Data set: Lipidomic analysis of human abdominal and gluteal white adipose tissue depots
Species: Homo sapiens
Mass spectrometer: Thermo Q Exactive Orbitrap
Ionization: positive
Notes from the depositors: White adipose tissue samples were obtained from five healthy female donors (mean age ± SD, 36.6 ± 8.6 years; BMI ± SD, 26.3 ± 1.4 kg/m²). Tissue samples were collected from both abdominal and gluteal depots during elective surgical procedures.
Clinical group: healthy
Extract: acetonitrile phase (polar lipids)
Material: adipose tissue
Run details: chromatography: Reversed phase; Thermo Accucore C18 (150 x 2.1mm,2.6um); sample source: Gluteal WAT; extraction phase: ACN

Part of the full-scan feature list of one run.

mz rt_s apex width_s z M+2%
526.8658 375 5.4e4 21 - -
482.8567 375 4.8e4 45 - -
598.4464 375 4.3e4 13 - -
454.4631 378 9.3e4 29 - -
479.2629 378 5.1e4 13 - -
684.5636 380 4.4e5 37 1 -
707.5950 380 4.3e5 11 - -
751.6214 380 3.9e5 19 1 -
334.8763 380 5.7e4 117 - -
257.1906 380 4.7e4 19 - -
457.2726 383 4.6e5 53 1 -
686.5220 383 3.8e5 11 - -
426.8425 383 1.2e5 307 - -
513.4197 383 5.1e4 38 - -
801.5538 386 5.3e5 8 - -
417.3475 386 5.5e4 61 - -
282.2798 386 4.3e4 27 - -
640.5370 388 4.5e5 32 1 -
290.8671 388 1.3e5 352 - -
368.2205 388 6.3e4 61 - -
546.4380 388 6.1e4 35 - -
558.8582 388 5.7e4 72 - -
432.3009 391 3.4e5 11 - -
324.3268 391 1.1e5 66 - -
510.4895 391 1.0e5 16 - -
499.3056 391 8.8e4 69 - -
661.4669 391 5.5e4 13 - -
656.5108 391 5.4e4 11 - -
374.8400 391 4.7e4 38 - -
628.4984 391 4.6e4 13 - -
774.5666 394 3.4e5 35 1 16
368.8834 394 2.1e5 347 - -
386.4001 394 1.4e5 32 - -
423.3287 394 7.7e4 11 - -
497.4252 394 4.8e4 11 - -
520.3564 396 4.2e5 11 - -
596.5109 396 4.2e5 35 1 -
573.8511 396 9.2e4 250 - -
641.8392 396 8.0e4 224 - -
557.3467 396 5.8e4 16 - -
373.2958 396 5.3e4 56 - -
363.3112 399 4.6e4 38 - -
467.3509 402 1.8e5 11 - -
556.8612 402 1.7e5 251 - -
384.3843 402 9.9e4 11 - -
513.3889 402 6.3e4 45 - -
892.7974 402 5.1e4 37 - -
601.5240 402 4.9e4 19 - -
344.2438 402 4.5e4 19 - -
552.4846 404 4.0e5 30 1 -
490.4025 404 2.9e5 37 - -
447.3841 404 2.9e5 13 - -
495.8907 404 1.5e5 24 2 -
798.5658 404 1.3e5 45 1 -
651.8679 404 8.1e4 203 - -
446.8889 404 6.7e4 208 - -
399.3480 404 6.5e4 53 - -
301.2937 404 6.0e4 93 - -
482.3779 404 5.9e4 59 - -
420.2971 404 5.9e4 27 - -
630.8057 404 5.6e4 43 - -
615.4885 404 4.6e4 21 - -
335.2206 404 4.4e4 16 - -
800.5816 407 1.7e5 51 1 -
471.2884 407 1.6e5 40 1 -
518.4335 407 1.3e5 37 - -
478.8450 407 7.7e4 232 - -
464.8959 407 7.0e4 125 - -
556.4222 407 6.9e4 27 - -
746.5643 407 4.2e4 19 - -
478.3903 410 4.5e5 59 1 -
583.8802 410 3.0e5 342 - -
300.8960 410 2.9e5 350 - -
503.4147 410 6.9e4 32 - -
589.8385 410 5.4e4 38 - -
315.2537 410 5.1e4 96 - -
316.2852 410 4.8e4 32 - -
520.3342 410 4.8e4 29 - -
565.4054 412 5.0e5 13 1 -
508.4585 412 4.3e5 27 1 -
654.4955 412 1.3e5 11 - -
422.8826 412 1.1e5 186 - -
442.2896 412 7.1e4 61 - -
342.8693 412 5.3e4 67 - -
452.3383 412 4.8e4 21 - -
433.3324 415 6.3e5 45 1 -
453.3439 415 5.1e4 19 - -
430.8547 415 4.8e4 53 - -
546.4016 415 4.4e4 24 - -
517.9038 418 2.3e5 53 2 -
311.9297 418 1.1e5 315 - -
302.2333 418 5.4e4 72 - -
341.2694 418 4.7e4 69 - -
258.2071 418 4.6e4 19 - -
442.1261 418 4.2e4 16 - -
327.2535 420 5.1e5 51 1 -
485.3617 420 2.2e5 13 - -
502.4113 420 1.9e5 48 - -
510.3286 420 1.8e5 35 - -
434.3764 420 1.8e5 11 - -
463.3797 420 1.2e5 13 - -
758.5708 420 1.0e5 37 - -
272.9450 420 9.5e4 358 - -
426.3952 420 6.1e4 27 - -
260.1578 420 5.2e4 90 - -
532.8830 420 5.0e4 61 - -
561.1109 420 4.6e4 38 - -
647.5137 423 5.1e5 16 1 -
464.4321 423 3.4e5 37 1 -
352.8982 423 2.2e5 285 - -
257.1001 423 6.8e4 64 - -
284.9107 423 6.1e4 93 - -
580.2297 423 4.9e4 19 - -
430.9149 426 5.9e5 264 - -
362.9270 426 4.9e5 274 - -
498.9024 426 3.3e5 261 - -
420.8859 426 2.9e5 277 - -
326.3424 426 2.6e5 48 1 -
266.1733 426 2.5e5 35 - -
436.8717 426 1.8e5 285 - -
437.8761 426 1.7e5 283 - -
369.8886 426 1.1e5 280 - -
365.2782 426 1.0e5 53 - -
659.2885 426 9.6e4 59 - -
521.8507 426 7.4e4 122 - -
964.7838 426 7.4e4 19 - -
294.2411 426 7.2e4 69 - -
683.3682 426 7.1e4 56 - -
824.5815 426 6.6e4 13 - -
511.8205 426 6.3e4 80 - -
742.5016 426 5.6e4 45 - -
439.8728 426 5.3e4 72 - -
358.1513 426 4.6e4 72 - -
515.8930 428 1.7e5 267 - -
371.1020 428 1.6e5 32 - -
971.7535 428 1.4e5 24 1 -
530.4426 428 1.3e5 48 - -
400.4159 428 1.1e5 29 - -
410.8571 428 1.1e5 253 - -
572.8479 428 8.6e4 219 - -
786.6018 428 8.4e4 56 - -
788.5449 428 7.4e4 16 - -
562.8187 428 7.1e4 128 - -
419.7757 428 6.1e4 21 - -
396.9078 428 5.7e4 58 - -
326.2331 428 5.3e4 35 - -
445.1216 428 5.3e4 16 - -
760.5840 428 5.0e4 48 - -
630.8059 428 4.3e4 50 - -
647.4239 431 3.3e5 8 - -
488.8737 431 2.0e5 302 - -
710.4916 431 1.4e5 13 - -
504.8607 431 1.2e5 237 - -
969.7384 431 8.7e4 13 1 -
355.0706 431 8.2e4 16 - -
445.3684 431 7.3e4 24 - -
628.4988 431 5.9e4 64 - -
546.8328 431 5.8e4 157 - -
589.8385 431 5.4e4 37 - -
420.2974 431 5.2e4 27 - -
270.3162 431 4.8e4 53 - -
253.1804 434 2.3e5 13 - -
612.1651 434 1.6e5 24 1 32
634.8774 434 1.3e5 256 - -
645.4746 434 6.3e4 66 - -
427.3580 434 6.3e4 19 - -
584.5260 434 5.0e4 74 - -
420.4057 436 3.7e5 19 1 -
403.3789 436 1.2e5 27 - -
784.5863 436 8.5e4 64 - -
746.5647 436 5.9e4 50 - -
340.9325 436 4.8e4 58 - -
354.8952 439 7.4e4 235 - -
702.5078 439 7.0e4 29 - -
560.8735 439 5.9e4 80 - -
640.8356 439 5.9e4 160 - -
395.2890 439 5.7e4 77 - -
709.8264 439 5.2e4 80 - -
776.5804 444 1.2e5 11 - -
859.6084 444 6.3e4 13 - -
510.3563 444 5.1e4 13 - -
537.3146 447 2.5e5 11 - -
900.5617 447 9.2e4 13 - -
775.5703 447 7.5e4 24 - -
915.6697 447 6.5e4 13 - -
670.5633 447 5.2e4 11 - -
363.3111 447 4.9e4 53 - -
426.3223 450 2.2e5 21 2 -
473.3612 450 2.1e5 13 - -
851.6375 450 2.1e5 16 1 -
505.8647 450 1.2e5 269 - -
419.3530 450 1.1e5 13 - -
376.3793 450 1.1e5 37 - -
359.3528 450 1.1e5 43 - -
496.4377 450 9.6e4 11 - -
345.2643 450 5.1e4 48 - -
381.3348 452 7.8e4 16 - -
412.8540 452 6.3e4 149 - -
496.5102 452 5.6e4 51 - -
337.2358 452 5.2e4 133 - -
